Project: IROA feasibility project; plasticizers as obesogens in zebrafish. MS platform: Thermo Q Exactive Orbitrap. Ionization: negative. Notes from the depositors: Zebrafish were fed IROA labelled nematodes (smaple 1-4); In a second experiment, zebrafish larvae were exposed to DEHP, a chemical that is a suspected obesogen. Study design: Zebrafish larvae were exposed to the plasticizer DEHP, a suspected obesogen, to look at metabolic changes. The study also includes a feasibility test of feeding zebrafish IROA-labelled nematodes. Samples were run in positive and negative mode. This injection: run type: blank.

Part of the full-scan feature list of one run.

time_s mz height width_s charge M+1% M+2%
403 226.047 7.6e3 4 - - -
403 143.010 5.7e3 2 - - -
403 237.063 5.4e3 3 - - -
404 88.967 2.8e4 2 - - -
404 334.922 5.9e3 4 - - -
404 178.884 5.4e3 3 - - -
404 269.855 5.3e3 2 - - -
404 157.979 5.2e3 10 - - -
404 88.983 3.8e4 2 - - -
404 89.075 2.3e4 1 - - -
404 238.878 6.6e3 3 - - -
405 96.020 5.8e3 4 - - -
405 196.036 5.6e3 4 - - -
405 226.928 8.0e3 4 - - -
405 136.015 6.5e3 1 - - -
405 115.051 7.8e3 3 - - -
406 302.899 6.6e3 1 - - -
406 186.052 8.6e3 3 - - -
406 154.025 6.2e3 2 - - -
406 121.052 5.0e3 3 - - -
406 145.025 1.2e4 26 - - -
406 74.961 5.0e3 2 - - -
406 202.970 5.0e3 4 - - -
407 88.901 1.4e4 3 - - -
407 80.025 6.7e3 1 - - -
407 92.007 3.6e4 3 - - -
407 93.007 1.8e4 26 - - -
407 183.041 8.8e3 22 - - -
407 95.025 2.9e4 35 - - -
407 208.917 7.2e3 8 - - -
407 146.036 5.5e3 4 - - -
407 157.062 5.3e3 2 - - -
407 94.924 5.1e3 6 - - -
407 172.970 5.1e3 4 - - -
407 104.035 6.4e3 2 - - -
407 166.026 5.9e3 1 - - -
408 131.036 7.0e3 3 - - -
408 142.034 5.1e3 12 - - -
408 130.984 4.9e3 4 - - -
408 210.052 8.1e3 9 - - -
408 176.046 6.9e3 2 - - -
408 162.041 5.7e3 4 - - -
408 124.004 5.4e3 3 - - -
408 243.947 5.2e3 3 - - -
408 189.999 5.0e3 22 - - -
408 150.067 5.0e3 5 - - -
408 225.062 4.6e3 2 - - -
409 171.002 5.2e3 4 - - -
409 200.068 5.1e3 9 - - -
409 226.928 8.9e3 1 - - -
409 173.020 5.3e3 9 - - -
409 286.934 4.6e3 3 - - -
409 110.025 1.8e4 60 - - -
409 80.025 7.6e3 3 - - -
409 83.036 7.3e3 4 - - -
409 89.075 1.5e4 2 - - -
409 109.004 7.8e3 6 - - -
409 200.934 5.6e3 10 - - -
409 165.030 5.1e3 1 - - -
410 88.966 2.5e4 3 - - -
410 88.899 1.3e4 2 - - -
410 212.067 5.5e3 2 - - -
410 219.893 6.5e3 2 - - -
410 147.041 6.4e3 4 - - -
411 91.026 6.8e3 42 - - -
411 78.958 1.3e4 37 - - -
411 88.899 1.1e4 1 - - -
411 93.028 5.6e3 1 - - -
412 90.980 7.2e3 7 - - -
412 118.041 7.0e3 2 - - -
412 112.052 4.7e3 4 - - -
412 194.057 8.9e3 35 - - -
412 144.943 6.6e3 3 - - -
412 96.009 3.1e4 21 - - -
412 196.941 7.3e3 7 - - -
412 137.047 5.4e3 11 - - -
412 156.030 4.9e3 2 - - -
412 298.916 4.6e3 2 - - -
412 205.073 4.5e3 1 - - -
413 105.019 1.0e4 13 - - -
413 131.046 7.6e3 5 - - -
413 96.032 6.2e3 4 - - -
413 89.024 2.5e4 45 - - -
413 129.030 2.6e4 66 - - -
413 104.954 1.9e4 102 - - -
413 84.028 1.4e4 43 - - -
413 211.981 6.9e3 4 - - -
413 446.904 4.9e3 5 - - -
413 88.966 2.5e4 13 - - -
414 166.025 6.2e3 2 - - -
414 184.072 5.6e3 2 - - -
414 124.028 1.1e4 51 - - -
414 90.980 6.4e3 8 - - -
414 175.036 5.8e3 1 - - -
414 231.955 5.2e3 1 - - -
415 214.047 6.3e3 2 - - -
415 93.009 5.3e3 3 - - -
415 134.047 2.6e4 2 - - -
415 143.046 2.1e4 55 - - -
415 91.030 1.4e4 45 - - -
415 130.051 5.3e3 3 - - -
415 128.035 1.2e4 53 - - -
415 124.015 6.7e3 4 - - -
415 116.035 3.1e4 101 - - -
415 127.015 2.2e4 53 - - -
415 101.024 6.1e3 4 - - -
415 286.934 5.1e3 2 - - -
416 217.962 6.7e3 7 - - -
416 123.020 3.3e4 68 - - -
416 112.989 1.4e4 9 - - -
416 82.971 9.5e3 9 - - -
416 101.035 8.0e3 9 - - -
416 89.075 7.6e3 1 - - -
416 195.052 4.9e3 5 - - -
416 170.941 1.3e4 18 - - -
416 238.932 4.8e3 2 - - -
417 178.884 5.8e3 2 - - -
417 114.936 5.8e3 2 - - -
417 88.040 5.3e3 2 - - -
418 219.893 7.8e3 4 - - -
418 283.069 5.4e3 4 - - -
418 187.942 4.6e3 4 - - -
418 153.030 2.7e4 48 - - -
418 202.970 4.8e3 3 - - -
418 93.991 4.5e3 3 - - -
419 137.036 3.2e4 68 - - -
419 155.991 2.4e4 32 - - -
419 155.046 2.2e4 51 - - -
419 180.041 2.0e4 35 - - -
419 168.041 1.5e4 45 - - -
419 182.057 1.4e4 45 - - -
419 150.031 1.3e4 12 - - -
419 159.041 1.3e4 24 - - -
419 156.041 1.3e4 41 - - -
419 139.051 1.1e4 26 - - -
419 146.046 9.8e3 2 - - -
419 87.019 9.0e3 45 - - -
419 175.062 7.9e3 1 - - -
419 185.057 7.3e3 2 - - -
419 167.046 6.5e3 1 - - -
419 134.993 6.2e3 2 - - -
419 154.974 6.2e3 2 - - -
419 160.976 6.0e3 3 - - -
419 209.068 5.9e3 2 - - -
419 200.068 4.8e3 6 - - -
419 156.030 4.8e3 3 - - -
419 182.896 4.7e3 3 - - -
419 148.955 4.5e3 4 - - -
419 184.036 6.4e3 3 - - -
419 92.928 7.0e3 1 - - -
419 136.015 4.5e3 1 - - -
419 127.996 5.9e3 2 - - -
419 94.925 4.8e3 7 - - -
419 133.041 4.7e3 6 - - -
419 118.966 4.5e3 2 - - -
420 384.936 4.5e3 2 - - -
420 198.052 8.8e3 15 - - -
420 112.015 6.7e3 2 - - -
420 97.040 2.7e4 35 - - -
420 253.058 6.1e3 4 - - -
421 120.020 1.0e4 3 - - -
421 98.036 9.9e3 13 - - -
421 179.058 8.4e3 9 - - -
421 130.051 4.6e3 5 - - -
421 108.020 3.0e4 76 - - -
421 126.031 1.9e4 62 - - -
421 112.040 6.3e3 2 - - -
421 110.036 2.0e4 72 - - -
421 178.062 6.0e3 4 - - -
421 173.020 5.6e3 1 - - -
422 102.949 1.5e4 353 - - -
422 82.029 1.7e4 47 - - -
422 226.966 5.6e3 5 - - -
422 85.012 9.1e3 9 - - -
422 198.894 6.3e3 4 - - -
422 94.004 5.2e3 5 - - -
423 92.007 3.4e4 2 - - -
423 84.020 6.8e3 2 - - -
423 148.943 5.9e3 1 - - -
423 90.009 7.0e3 5 - - -
423 318.830 4.8e3 9 - - -
424 112.989 1.4e4 11 - - -
424 199.007 1.1e4 10 - - -
424 179.058 8.5e3 11 - - -
424 159.979 5.0e3 3 - - -
424 536.897 4.6e3 5 - - -
424 256.901 5.0e3 2 - - -
425 173.056 7.6e3 4 - - -
425 144.943 6.3e3 3 - - -
425 165.042 6.2e3 1 - - -
425 156.963 5.3e3 2 - - -
425 261.951 5.6e3 2 - - -
425 82.041 4.5e3 7 - - -
426 189.052 4.5e3 8 - - -
426 86.007 8.2e3 15 - - -
426 129.056 6.5e3 1 - - -
426 203.058 4.6e3 2 - - -
426 92.007 3.8e4 9 - - -
426 101.035 8.8e3 7 - - -
426 89.075 5.4e3 1 - - -
